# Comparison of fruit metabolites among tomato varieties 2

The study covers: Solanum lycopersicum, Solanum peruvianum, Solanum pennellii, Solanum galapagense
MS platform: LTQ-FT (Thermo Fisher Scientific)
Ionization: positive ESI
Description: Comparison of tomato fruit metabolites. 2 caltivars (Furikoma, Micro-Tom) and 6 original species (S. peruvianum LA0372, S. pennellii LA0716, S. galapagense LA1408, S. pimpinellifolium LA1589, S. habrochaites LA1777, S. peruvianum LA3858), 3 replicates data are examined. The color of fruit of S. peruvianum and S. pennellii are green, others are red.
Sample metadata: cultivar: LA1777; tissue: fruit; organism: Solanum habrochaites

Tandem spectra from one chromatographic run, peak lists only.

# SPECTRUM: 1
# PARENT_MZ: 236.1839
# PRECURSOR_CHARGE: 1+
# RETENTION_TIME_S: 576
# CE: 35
86.1058 <100.0>; 87.0986 <59.4>; 166.0712 <4.4>; 218.0521 <1.2>

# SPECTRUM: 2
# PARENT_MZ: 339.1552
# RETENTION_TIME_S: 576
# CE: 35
160.1014 <100.0>; 177.0680 <65.1>; 322.0782 <49.9>; 321.1045 <4.1>; 303.1808 <3.0>; 202.1894 <2.3>; 292.1178 <1.7>; 201.1299 <1.6>
304.2170 <1.2>; 310.0828 <1.1>; 219.1382 <1.0>

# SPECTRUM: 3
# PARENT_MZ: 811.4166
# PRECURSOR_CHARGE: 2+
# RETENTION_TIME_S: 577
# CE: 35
736.9059 <100.0>; 680.3874 <45.7>; 788.4890 <17.3>; 723.0040 <14.0>; 1165.5061 <13.8>; 666.4316 <9.4>; 793.6519 <7.7>; 1164.5486 <7.6>
1222.5295 <5.3>; 1066.5197 <5.2>; 1166.5273 <4.8>; 737.9672 <4.4>; 1065.5583 <3.4>; 995.5613 <3.2>

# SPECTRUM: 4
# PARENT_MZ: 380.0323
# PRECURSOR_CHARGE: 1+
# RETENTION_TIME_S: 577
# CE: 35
311.9424 <100.0>

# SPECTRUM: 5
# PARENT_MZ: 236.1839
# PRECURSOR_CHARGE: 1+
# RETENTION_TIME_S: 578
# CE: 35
86.0915 <100.0>; 87.0921 <57.3>; 166.0828 <3.6>

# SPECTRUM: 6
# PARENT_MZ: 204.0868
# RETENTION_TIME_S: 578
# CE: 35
168.1223 <100.0>; 186.1618 <75.1>; 114.0803 <63.7>; 126.0472 <53.1>; 163.0995 <43.1>; 156.1914 <30.8>; 138.1282 <26.1>; 172.0846 <21.6>
96.0438 <20.6>; 180.9851 <12.5>; 162.0328 <12.1>; 150.0255 <8.1>; 127.1032 <6.4>; 194.9132 <5.7>

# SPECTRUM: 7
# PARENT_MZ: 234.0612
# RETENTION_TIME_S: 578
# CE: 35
216.0423 <100.0>; 192.9753 <98.6>; 189.9867 <68.0>; 192.1436 <56.1>; 198.1974 <49.2>; 217.1338 <43.4>; 169.0478 <30.0>; 175.1021 <24.2>
214.2388 <20.0>; 210.8144 <19.3>; 219.8992 <17.0>; 174.0452 <14.8>; 152.9645 <14.3>; 177.0822 <13.1>

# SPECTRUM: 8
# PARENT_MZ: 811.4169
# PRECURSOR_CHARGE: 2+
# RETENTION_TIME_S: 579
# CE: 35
736.9822 <100.0>; 680.3623 <56.6>; 788.4600 <19.5>; 1165.5063 <17.0>; 736.3364 <14.9>; 666.3514 <14.5>; 722.9341 <12.6>; 1222.5200 <8.6>
737.8901 <7.0>; 1066.4604 <6.4>; 1166.4458 <5.2>; 1164.4398 <5.1>; 793.8671 <4.5>; 995.3513 <4.1>

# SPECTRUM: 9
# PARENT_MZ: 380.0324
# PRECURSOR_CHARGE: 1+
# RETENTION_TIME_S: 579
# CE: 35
311.9419 <100.0>

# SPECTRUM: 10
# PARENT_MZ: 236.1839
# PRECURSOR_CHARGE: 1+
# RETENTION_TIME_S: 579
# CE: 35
86.1091 <100.0>; 87.1307 <53.0>; 166.1795 <4.6>

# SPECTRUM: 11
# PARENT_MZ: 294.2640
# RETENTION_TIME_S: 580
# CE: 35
249.0737 <100.0>; 173.0449 <2.0>; 276.0938 <1.1>

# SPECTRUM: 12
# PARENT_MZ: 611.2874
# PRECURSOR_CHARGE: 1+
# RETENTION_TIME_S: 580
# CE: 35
450.2756 <100.0>; 399.2363 <88.1>; 449.3419 <72.0>; 398.3120 <64.6>; 579.2954 <45.0>; 397.2570 <31.3>; 448.2355 <22.6>; 438.2518 <16.0>
195.0734 <14.9>; 437.1531 <9.6>; 367.2432 <9.5>; 366.1866 <8.7>; 368.2891 <7.9>; 196.2030 <7.6>

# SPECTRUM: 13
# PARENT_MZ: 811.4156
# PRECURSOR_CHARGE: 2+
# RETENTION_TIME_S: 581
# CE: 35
736.8243 <100.0>; 680.3699 <56.1>; 737.5594 <29.0>; 788.5389 <21.4>; 1165.4492 <15.0>; 666.3058 <13.4>; 722.8826 <10.8>; 793.9662 <10.2>
1166.5273 <7.8>; 1164.4841 <7.8>; 728.1284 <7.7>; 1066.5332 <6.6>; 1222.5425 <6.1>; 1065.4564 <5.4>

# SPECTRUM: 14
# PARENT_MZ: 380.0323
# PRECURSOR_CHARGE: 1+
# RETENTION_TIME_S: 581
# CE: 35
311.9658 <100.0>

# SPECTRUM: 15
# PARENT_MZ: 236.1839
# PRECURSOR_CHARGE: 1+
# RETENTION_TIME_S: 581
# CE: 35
86.1224 <100.0>; 166.0929 <3.6>; 180.1503 <1.5>

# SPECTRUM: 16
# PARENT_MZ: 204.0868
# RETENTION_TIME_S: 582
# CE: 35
168.0663 <100.0>; 114.1080 <73.4>; 186.1085 <64.7>; 126.1333 <50.5>; 163.0908 <38.9>; 155.9970 <35.7>; 138.1352 <23.1>; 180.9383 <16.1>
172.1250 <14.7>; 162.1550 <10.7>; 144.0989 <10.3>; 150.0946 <7.2>; 127.0077 <4.5>; 189.2160 <3.6>

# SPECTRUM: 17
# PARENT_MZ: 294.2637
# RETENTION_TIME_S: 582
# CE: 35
249.0391 <100.0>; 173.0287 <3.3>

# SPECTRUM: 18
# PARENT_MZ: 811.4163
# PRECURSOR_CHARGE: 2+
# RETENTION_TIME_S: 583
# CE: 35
736.9105 <100.0>; 680.6498 <39.5>; 788.5682 <19.3>; 722.9949 <12.6>; 1165.5332 <12.2>; 666.1830 <10.1>; 793.7029 <10.0>; 679.9055 <9.0>
1164.7206 <6.3>; 1222.4736 <5.8>; 1066.4902 <5.7>; 1166.5378 <5.4>; 737.9799 <3.5>; 308.0929 <3.1>

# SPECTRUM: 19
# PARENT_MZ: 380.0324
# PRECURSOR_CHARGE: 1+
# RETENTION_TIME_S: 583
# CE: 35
311.9243 <100.0>

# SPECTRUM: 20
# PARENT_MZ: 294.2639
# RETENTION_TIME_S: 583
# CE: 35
249.0506 <100.0>; 172.9553 <2.4>

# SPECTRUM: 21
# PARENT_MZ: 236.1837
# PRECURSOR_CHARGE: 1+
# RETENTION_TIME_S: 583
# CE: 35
86.0771 <100.0>; 87.1124 <54.4>; 166.1808 <5.1>; 180.1968 <1.3>

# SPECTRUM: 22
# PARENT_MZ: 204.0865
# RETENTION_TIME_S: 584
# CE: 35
168.1247 <100.0>; 186.0965 <71.1>; 126.1677 <46.7>; 163.0332 <42.4>; 156.0606 <27.1>; 138.0669 <22.9>; 96.1343 <16.9>; 180.9839 <14.8>
162.0384 <11.0>; 172.0180 <9.4>; 150.1406 <5.7>; 183.1702 <4.4>; 175.9869 <3.2>; 158.1860 <2.9>

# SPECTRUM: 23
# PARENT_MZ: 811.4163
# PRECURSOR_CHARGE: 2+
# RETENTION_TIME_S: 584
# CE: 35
736.7613 <100.0>; 680.2701 <57.8>; 737.4727 <36.2>; 788.5795 <18.6>; 681.0136 <17.2>; 722.9462 <16.7>; 1165.5249 <13.5>; 666.2960 <12.3>
793.8270 <12.3>; 1164.6575 <9.5>; 1066.4684 <9.2>; 1222.5817 <7.6>; 1166.5363 <7.4>; 728.0729 <4.5>

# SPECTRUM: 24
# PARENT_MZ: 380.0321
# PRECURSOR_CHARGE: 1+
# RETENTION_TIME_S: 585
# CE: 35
311.9615 <100.0>

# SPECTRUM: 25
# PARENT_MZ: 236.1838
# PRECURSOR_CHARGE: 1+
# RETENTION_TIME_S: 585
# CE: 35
86.0806 <100.0>; 87.1011 <59.7>; 166.1922 <4.4>; 180.2145 <1.2>

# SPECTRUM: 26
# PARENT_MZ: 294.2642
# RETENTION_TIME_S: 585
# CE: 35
249.0568 <100.0>; 173.0477 <3.0>; 276.1849 <1.1>

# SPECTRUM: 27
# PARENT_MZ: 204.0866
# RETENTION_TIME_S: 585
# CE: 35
168.0388 <100.0>; 186.1198 <70.3>; 114.1037 <56.4>; 126.0884 <45.2>; 163.0725 <38.7>; 156.1298 <38.5>; 138.0883 <25.8>; 172.1324 <15.6>
180.9980 <13.3>; 162.1512 <11.1>; 144.1116 <7.0>; 195.1045 <6.9>; 150.1150 <6.9>; 183.1709 <6.5>

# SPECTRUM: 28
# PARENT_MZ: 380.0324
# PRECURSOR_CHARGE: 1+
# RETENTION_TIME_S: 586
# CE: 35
311.9669 <100.0>

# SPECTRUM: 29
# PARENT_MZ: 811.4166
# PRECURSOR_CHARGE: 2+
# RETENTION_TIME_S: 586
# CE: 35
736.7685 <100.0>; 680.2272 <52.4>; 737.4522 <31.8>; 788.4763 <24.4>; 1165.5129 <17.3>; 722.7795 <15.1>; 680.9805 <13.6>; 666.2429 <13.1>
1164.4550 <9.7>; 793.9907 <9.4>; 1222.5077 <7.7>; 1066.3667 <7.0>; 793.2994 <5.9>; 1221.5367 <4.5>

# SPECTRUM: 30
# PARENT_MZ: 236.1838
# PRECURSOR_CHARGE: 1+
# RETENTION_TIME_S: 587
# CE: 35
86.1110 <100.0>; 87.0727 <54.7>; 166.0784 <4.3>; 180.1392 <1.8>

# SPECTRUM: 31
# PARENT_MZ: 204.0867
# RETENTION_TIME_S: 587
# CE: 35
168.0317 <100.0>; 186.0448 <66.6>; 114.0541 <58.6>; 126.0986 <55.0>; 163.0235 <28.6>; 156.1822 <26.6>; 138.1626 <25.2>; 96.1222 <17.8>
172.1091 <14.5>; 162.2079 <12.7>; 144.0585 <10.9>; 181.1092 <8.4>; 150.1822 <5.6>; 127.1679 <3.9>

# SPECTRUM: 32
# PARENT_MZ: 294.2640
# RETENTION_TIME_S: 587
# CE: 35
249.0693 <100.0>; 276.1920 <2.5>; 173.0604 <1.7>

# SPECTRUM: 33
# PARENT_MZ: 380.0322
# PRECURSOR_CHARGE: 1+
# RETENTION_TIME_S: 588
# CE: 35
311.9243 <100.0>

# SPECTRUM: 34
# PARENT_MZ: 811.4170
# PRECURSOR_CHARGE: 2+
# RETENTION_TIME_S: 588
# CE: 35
736.9524 <100.0>; 680.2407 <41.1>; 788.5129 <16.5>; 1165.5293 <15.4>; 722.9420 <12.5>; 680.9969 <10.7>; 666.2481 <8.6>; 793.9711 <6.1>
1222.4634 <5.8>; 1066.5632 <5.5>; 1166.4883 <4.8>; 1164.5146 <4.7>; 1065.5813 <3.2>; 793.2564 <3.1>

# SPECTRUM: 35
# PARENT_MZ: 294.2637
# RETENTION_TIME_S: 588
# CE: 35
249.0833 <100.0>; 173.2181 <2.5>; 276.1493 <1.1>

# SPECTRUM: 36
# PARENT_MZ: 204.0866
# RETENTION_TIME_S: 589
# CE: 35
168.0188 <100.0>; 186.1080 <60.8>; 114.1319 <57.8>; 126.0683 <46.7>; 163.0884 <44.1>; 156.0588 <29.3>; 138.0906 <24.0>; 96.1205 <17.1>
172.0778 <14.6>; 181.0426 <12.2>; 162.0686 <7.9>; 144.0720 <7.8>; 150.1149 <6.1>; 97.1036 <5.6>

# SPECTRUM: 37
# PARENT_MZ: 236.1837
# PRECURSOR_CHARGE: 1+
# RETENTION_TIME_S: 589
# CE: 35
87.1119 <100.0>; 166.1514 <8.3>; 180.2107 <2.4>; 217.9330 <1.1>

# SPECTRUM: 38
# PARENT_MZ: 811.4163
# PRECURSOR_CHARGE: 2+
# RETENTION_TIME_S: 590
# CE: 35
736.7610 <100.0>; 680.2435 <49.9>; 737.4817 <33.6>; 1165.5076 <18.9>; 788.5614 <18.6>; 681.0190 <15.6>; 666.4400 <14.2>; 722.7754 <11.9>
793.5974 <10.9>; 1164.5315 <8.3>; 1222.5625 <6.0>; 1065.4722 <5.9>; 1166.4828 <5.7>; 1066.4624 <5.4>

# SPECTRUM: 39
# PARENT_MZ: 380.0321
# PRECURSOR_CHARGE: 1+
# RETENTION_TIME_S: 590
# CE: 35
311.9323 <100.0>

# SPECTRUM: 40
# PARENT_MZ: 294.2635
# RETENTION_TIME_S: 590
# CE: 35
249.0687 <100.0>; 173.1743 <2.6>

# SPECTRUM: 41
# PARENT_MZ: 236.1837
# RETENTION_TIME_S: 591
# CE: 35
86.1219 <100.0>; 87.2072 <60.8>; 166.1718 <3.9>

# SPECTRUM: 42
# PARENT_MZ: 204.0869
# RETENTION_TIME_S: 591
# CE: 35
168.0945 <100.0>; 186.1701 <77.2>; 114.1087 <61.3>; 163.0697 <39.0>; 126.1678 <38.0>; 156.1254 <32.3>; 138.0332 <27.9>; 96.0197 <18.6>
180.9984 <14.3>; 162.0931 <12.9>; 172.0951 <10.4>; 144.0763 <9.5>; 97.0801 <4.4>; 150.1897 <4.0>

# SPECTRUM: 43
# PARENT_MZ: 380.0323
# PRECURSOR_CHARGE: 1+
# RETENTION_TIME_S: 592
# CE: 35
311.9423 <100.0>

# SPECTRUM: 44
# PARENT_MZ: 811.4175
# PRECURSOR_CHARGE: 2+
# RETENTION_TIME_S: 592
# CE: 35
736.7964 <100.0>; 680.3589 <59.3>; 737.4886 <38.5>; 788.4980 <25.8>; 666.4223 <17.8>; 1165.4927 <17.0>; 793.6384 <10.7>; 1066.4309 <9.3>
1222.5483 <9.2>; 722.7413 <8.3>; 1164.5293 <8.3>; 1166.5293 <5.5>; 723.5803 <5.4>; 727.9927 <4.9>

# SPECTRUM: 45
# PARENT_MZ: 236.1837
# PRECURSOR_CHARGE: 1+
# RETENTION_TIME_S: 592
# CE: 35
86.1199 <100.0>; 87.1005 <60.3>; 166.2171 <4.0>

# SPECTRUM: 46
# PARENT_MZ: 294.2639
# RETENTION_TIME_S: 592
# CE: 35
249.0884 <100.0>; 173.0051 <1.7>; 276.2089 <1.0>

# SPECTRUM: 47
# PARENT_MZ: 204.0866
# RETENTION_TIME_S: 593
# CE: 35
168.0269 <100.0>; 186.1631 <83.0>; 114.0385 <62.6>; 126.0512 <55.5>; 163.0480 <37.1>; 156.1146 <31.7>; 138.0884 <26.8>; 96.0499 <19.8>
172.1487 <12.3>; 161.9567 <11.4>; 144.1783 <9.8>; 180.9827 <8.2>; 150.1109 <7.9>; 194.9657 <4.7>

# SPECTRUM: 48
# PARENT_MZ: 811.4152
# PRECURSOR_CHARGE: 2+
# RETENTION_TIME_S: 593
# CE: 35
736.7307 <100.0>; 680.3495 <71.6>; 737.5039 <38.9>; 788.4649 <24.9>; 1165.5449 <19.9>; 666.1931 <14.0>; 722.7839 <12.7>; 728.1671 <9.7>
723.5396 <9.1>; 1164.4690 <8.6>; 1222.5248 <8.6>; 794.0084 <8.5>; 1066.4026 <7.5>; 1166.5824 <6.5>

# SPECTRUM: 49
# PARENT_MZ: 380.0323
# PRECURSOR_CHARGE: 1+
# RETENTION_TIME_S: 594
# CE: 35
311.9712 <100.0>

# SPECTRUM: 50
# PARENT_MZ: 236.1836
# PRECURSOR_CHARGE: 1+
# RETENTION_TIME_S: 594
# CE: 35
86.1236 <100.0>; 166.1126 <3.6>; 180.2178 <1.1>

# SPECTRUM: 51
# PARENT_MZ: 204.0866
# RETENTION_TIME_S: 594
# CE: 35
168.0157 <100.0>; 186.0313 <63.4>; 114.1427 <52.7>; 126.0471 <47.6>; 163.0832 <29.4>; 156.0725 <24.2>; 138.1161 <21.2>; 162.1526 <10.1>
144.0365 <8.5>; 97.0910 <6.1>; 172.0706 <4.9>; 150.1389 <4.6>; 181.0775 <4.4>; 195.0170 <3.7>

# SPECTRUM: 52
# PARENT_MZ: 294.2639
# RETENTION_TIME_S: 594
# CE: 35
249.1412 <100.0>; 173.0076 <2.1>

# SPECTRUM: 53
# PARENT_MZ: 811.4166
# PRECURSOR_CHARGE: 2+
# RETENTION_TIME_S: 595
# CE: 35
736.8227 <100.0>; 680.3848 <59.6>; 788.5763 <23.4>; 737.5380 <23.3>; 1165.6180 <17.9>; 723.0083 <14.6>; 793.6553 <11.2>; 666.2492 <10.3>
1222.5282 <9.0>; 1164.5126 <8.7>; 1066.4930 <7.8>; 667.0894 <5.0>; 727.7419 <5.0>; 681.4883 <4.2>

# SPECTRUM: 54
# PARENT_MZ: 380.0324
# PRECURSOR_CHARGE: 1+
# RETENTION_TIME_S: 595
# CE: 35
311.9242 <100.0>

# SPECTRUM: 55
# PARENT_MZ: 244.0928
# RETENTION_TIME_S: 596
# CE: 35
112.0632 <100.0>

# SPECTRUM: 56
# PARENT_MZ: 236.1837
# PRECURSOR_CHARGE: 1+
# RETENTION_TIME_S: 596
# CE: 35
218.2355 <100.0>; 179.2321 <52.4>; 151.0930 <43.3>; 190.1938 <16.3>; 149.1340 <14.6>; 197.9156 <12.7>; 208.2260 <8.4>; 227.8769 <7.0>
88.9874 <6.8>; 163.1904 <5.6>; 163.9930 <4.8>; 110.0863 <4.5>; 106.0848 <4.3>; 176.1252 <3.7>

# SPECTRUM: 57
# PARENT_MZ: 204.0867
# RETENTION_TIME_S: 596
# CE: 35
168.0676 <100.0>; 186.1902 <77.8>; 114.1250 <59.4>; 126.1650 <51.5>; 138.0995 <30.7>; 156.1166 <30.1>; 163.1107 <29.3>; 172.1971 <11.7>
150.0344 <8.4>; 162.0955 <7.4>; 180.9038 <6.6>; 144.0722 <6.6>; 176.1003 <4.0>; 108.1443 <3.2>

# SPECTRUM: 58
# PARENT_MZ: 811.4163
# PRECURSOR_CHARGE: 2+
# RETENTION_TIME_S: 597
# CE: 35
736.9588 <100.0>; 680.2618 <39.2>; 788.5449 <17.0>; 1165.4492 <14.9>; 681.0161 <14.4>; 722.8891 <12.9>; 666.2090 <10.4>; 1066.4650 <7.0>
794.0208 <6.7>; 1164.5339 <6.2>; 1222.5203 <5.3>; 802.0695 <4.1>; 1166.4716 <4.0>; 727.8508 <3.5>

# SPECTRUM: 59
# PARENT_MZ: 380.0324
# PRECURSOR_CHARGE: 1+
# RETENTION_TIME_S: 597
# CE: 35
311.9263 <100.0>

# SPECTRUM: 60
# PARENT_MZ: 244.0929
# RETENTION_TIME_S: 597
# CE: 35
112.0668 <100.0>

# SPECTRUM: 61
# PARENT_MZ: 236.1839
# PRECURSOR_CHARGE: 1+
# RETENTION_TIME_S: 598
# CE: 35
86.1153 <100.0>; 166.1725 <2.9>; 218.0659 <2.1>; 180.1412 <1.2>

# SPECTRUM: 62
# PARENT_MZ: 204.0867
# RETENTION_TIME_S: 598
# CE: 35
167.9892 <100.0>; 186.0827 <70.6>; 114.0999 <64.2>; 126.0868 <46.8>; 156.1015 <31.7>; 163.0747 <22.8>; 138.1194 <20.1>; 162.1110 <13.1>
144.0617 <7.6>; 150.1555 <6.5>; 180.8886 <6.3>; 172.0835 <6.2>; 195.0099 <5.2>; 97.0096 <3.8>

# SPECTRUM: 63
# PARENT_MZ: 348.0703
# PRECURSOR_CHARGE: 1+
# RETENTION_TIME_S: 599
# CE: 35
136.0430 <100.0>; 119.1636 <5.4>

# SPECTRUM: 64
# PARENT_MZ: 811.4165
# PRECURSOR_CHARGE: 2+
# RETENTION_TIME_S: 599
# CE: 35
736.7703 <100.0>; 680.1870 <50.8>; 737.4705 <40.9>; 788.5988 <26.9>; 1165.4928 <21.1>; 680.9779 <18.6>; 722.8224 <14.4>; 666.4423 <13.0>
793.7542 <11.7>; 1066.4570 <8.8>; 727.9847 <8.2>; 1222.5906 <8.0>; 1164.4838 <7.7>; 1166.4744 <5.9>

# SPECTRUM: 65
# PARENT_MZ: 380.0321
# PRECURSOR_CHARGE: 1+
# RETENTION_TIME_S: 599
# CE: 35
311.9404 <100.0>

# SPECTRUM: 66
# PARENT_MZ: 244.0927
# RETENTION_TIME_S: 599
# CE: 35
202.0878 <100.0>; 226.1286 <54.8>; 216.1351 <33.9>; 209.1229 <27.6>; 215.2557 <20.3>; 155.1747 <20.2>; 174.0686 <19.0>; 184.1508 <17.5>
179.8242 <15.5>; 187.8197 <15.2>; 85.0828 <10.3>; 164.0880 <9.6>; 235.7568 <9.0>; 197.0775 <8.9>

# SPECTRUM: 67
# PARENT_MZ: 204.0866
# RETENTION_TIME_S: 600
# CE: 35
186.1308 <100.0>; 168.0448 <24.8>; 144.0859 <16.0>; 126.1380 <13.8>; 156.1085 <8.6>; 114.0470 <8.1>; 100.1220 <5.9>; 176.1424 <4.0>
138.1498 <3.9>; 141.1750 <3.0>; 163.0745 <2.8>; 158.0318 <2.5>; 73.0817 <2.4>; 129.0488 <2.1>

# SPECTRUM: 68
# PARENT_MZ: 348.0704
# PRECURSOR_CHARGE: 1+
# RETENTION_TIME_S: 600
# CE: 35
136.0699 <100.0>; 119.1328 <5.4>

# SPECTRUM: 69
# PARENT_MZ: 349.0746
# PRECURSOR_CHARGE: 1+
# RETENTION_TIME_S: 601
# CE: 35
136.0900 <100.0>; 137.0954 <94.7>; 119.0709 <2.2>

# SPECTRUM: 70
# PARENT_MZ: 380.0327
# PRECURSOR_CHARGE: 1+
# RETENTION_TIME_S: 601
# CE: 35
311.9450 <100.0>

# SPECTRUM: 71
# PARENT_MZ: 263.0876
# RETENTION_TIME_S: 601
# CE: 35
245.0366 <100.0>; 227.9954 <64.4>; 245.9960 <41.0>; 227.2289 <23.3>; 134.1099 <4.7>; 217.0014 <4.0>; 193.0979 <2.3>; 218.0857 <1.7>

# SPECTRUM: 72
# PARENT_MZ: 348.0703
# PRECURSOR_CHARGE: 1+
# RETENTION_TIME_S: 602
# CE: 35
136.0427 <100.0>; 119.1514 <4.9>

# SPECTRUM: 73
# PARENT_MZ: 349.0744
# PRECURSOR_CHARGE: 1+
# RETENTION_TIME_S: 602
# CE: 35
137.0998 <100.0>; 136.0968 <92.0>; 120.1003 <5.2>; 119.1221 <2.0>; 175.0021 <1.1>

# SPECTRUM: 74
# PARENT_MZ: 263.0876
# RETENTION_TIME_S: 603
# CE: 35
245.0690 <100.0>; 228.0050 <64.3>; 246.0704 <40.7>; 227.1674 <22.0>; 147.1691 <6.9>; 216.9692 <4.8>; 192.9899 <3.4>; 134.1053 <3.3>
235.0148 <3.3>; 210.1416 <1.1>; 218.0867 <1.1>; 173.0494 <1.0>

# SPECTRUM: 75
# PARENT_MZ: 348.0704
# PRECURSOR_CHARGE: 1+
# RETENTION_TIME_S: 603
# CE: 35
136.0564 <100.0>; 119.1060 <4.7>

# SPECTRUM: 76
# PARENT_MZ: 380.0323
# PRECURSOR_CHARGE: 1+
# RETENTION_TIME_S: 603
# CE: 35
311.9205 <100.0>

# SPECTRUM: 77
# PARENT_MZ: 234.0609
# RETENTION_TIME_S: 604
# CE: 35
216.2157 <100.0>; 188.1358 <26.5>; 198.1029 <11.5>; 217.2341 <7.7>; 206.2343 <7.0>; 184.0615 <6.3>; 210.9990 <4.8>; 192.9265 <4.7>
225.2662 <4.5>; 122.1367 <4.4>; 204.0641 <3.9>; 189.9784 <3.8>; 128.1279 <3.6>; 192.1951 <3.0>

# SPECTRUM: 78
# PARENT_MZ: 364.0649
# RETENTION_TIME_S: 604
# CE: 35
152.0820 <100.0>; 135.0180 <3.3>; 346.2949 <1.4>; 248.2746 <1.2>

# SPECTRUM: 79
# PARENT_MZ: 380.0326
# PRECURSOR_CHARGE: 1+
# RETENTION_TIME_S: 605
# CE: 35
311.8975 <100.0>

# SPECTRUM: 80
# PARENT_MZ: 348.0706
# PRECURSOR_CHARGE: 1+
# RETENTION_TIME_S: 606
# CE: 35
136.0925 <100.0>; 119.0222 <4.9>

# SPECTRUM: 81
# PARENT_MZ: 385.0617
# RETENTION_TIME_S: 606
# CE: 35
192.9848 <100.0>; 175.0630 <48.2>; 129.0359 <23.4>; 157.1318 <13.3>; 139.0895 <12.8>; 367.0171 <12.1>; 147.0768 <8.8>; 376.3233 <4.2>
339.1186 <3.6>; 322.6823 <3.2>; 214.7640 <2.9>; 353.3133 <2.5>; 315.7549 <2.5>; 222.1580 <1.7>

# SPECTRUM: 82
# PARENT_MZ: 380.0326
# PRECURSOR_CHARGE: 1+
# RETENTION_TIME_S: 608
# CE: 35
311.9153 <100.0>

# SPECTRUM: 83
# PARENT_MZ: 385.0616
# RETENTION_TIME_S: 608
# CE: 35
192.9434 <100.0>; 175.0034 <49.0>; 129.0170 <16.1>; 147.0925 <12.5>; 139.0905 <12.0>; 367.3375 <7.6>; 340.7038 <2.9>; 366.0224 <2.8>
279.2775 <2.5>; 157.1148 <2.2>; 315.0116 <2.1>; 316.2456 <1.8>; 316.9421 <1.6>; 252.8806 <1.4>

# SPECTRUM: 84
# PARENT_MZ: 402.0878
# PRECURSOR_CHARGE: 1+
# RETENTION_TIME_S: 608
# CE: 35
386.9780 <100.0>; 163.8069 <39.3>; 373.1340 <36.8>; 312.4896 <19.7>

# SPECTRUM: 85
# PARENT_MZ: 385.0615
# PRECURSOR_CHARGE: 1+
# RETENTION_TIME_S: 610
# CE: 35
193.0111 <100.0>; 175.0429 <62.0>; 129.0549 <28.6>; 147.0491 <15.5>; 157.0464 <9.8>; 139.0691 <6.3>; 340.9332 <2.3>; 138.0158 <1.6>
376.8032 <1.4>; 214.9333 <1.4>; 237.2475 <1.2>; 316.8754 <1.1>; 219.2494 <1.1>; 366.8150 <1.1>

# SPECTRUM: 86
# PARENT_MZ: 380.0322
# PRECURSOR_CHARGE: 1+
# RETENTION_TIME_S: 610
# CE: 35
311.9282 <100.0>

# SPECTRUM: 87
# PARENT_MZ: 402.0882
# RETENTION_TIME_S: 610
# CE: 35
383.2698 <100.0>; 386.9938 <70.1>; 194.9464 <30.8>; 253.1368 <28.1>; 328.2821 <25.3>; 208.2185 <25.2>

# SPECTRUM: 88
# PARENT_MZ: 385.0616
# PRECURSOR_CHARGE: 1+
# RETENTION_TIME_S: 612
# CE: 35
193.0181 <100.0>; 175.0164 <34.1>; 129.1521 <13.5>; 139.1191 <11.3>; 147.0898 <4.4>; 157.0611 <3.7>; 367.3600 <1.9>

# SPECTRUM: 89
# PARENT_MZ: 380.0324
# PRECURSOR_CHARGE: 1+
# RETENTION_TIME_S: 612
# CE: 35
311.9583 <100.0>

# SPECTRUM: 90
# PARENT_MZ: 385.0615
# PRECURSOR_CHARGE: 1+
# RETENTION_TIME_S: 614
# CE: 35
193.0516 <100.0>; 175.0581 <46.9>; 128.9798 <18.0>; 147.0406 <11.0>; 139.0365 <8.1>; 157.0832 <7.9>; 367.3658 <2.6>; 339.1289 <2.4>
316.8608 <1.4>; 325.2851 <1.3>; 297.1885 <1.3>

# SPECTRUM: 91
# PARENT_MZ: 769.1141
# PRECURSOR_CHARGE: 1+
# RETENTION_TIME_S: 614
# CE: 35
695.0713 <100.0>
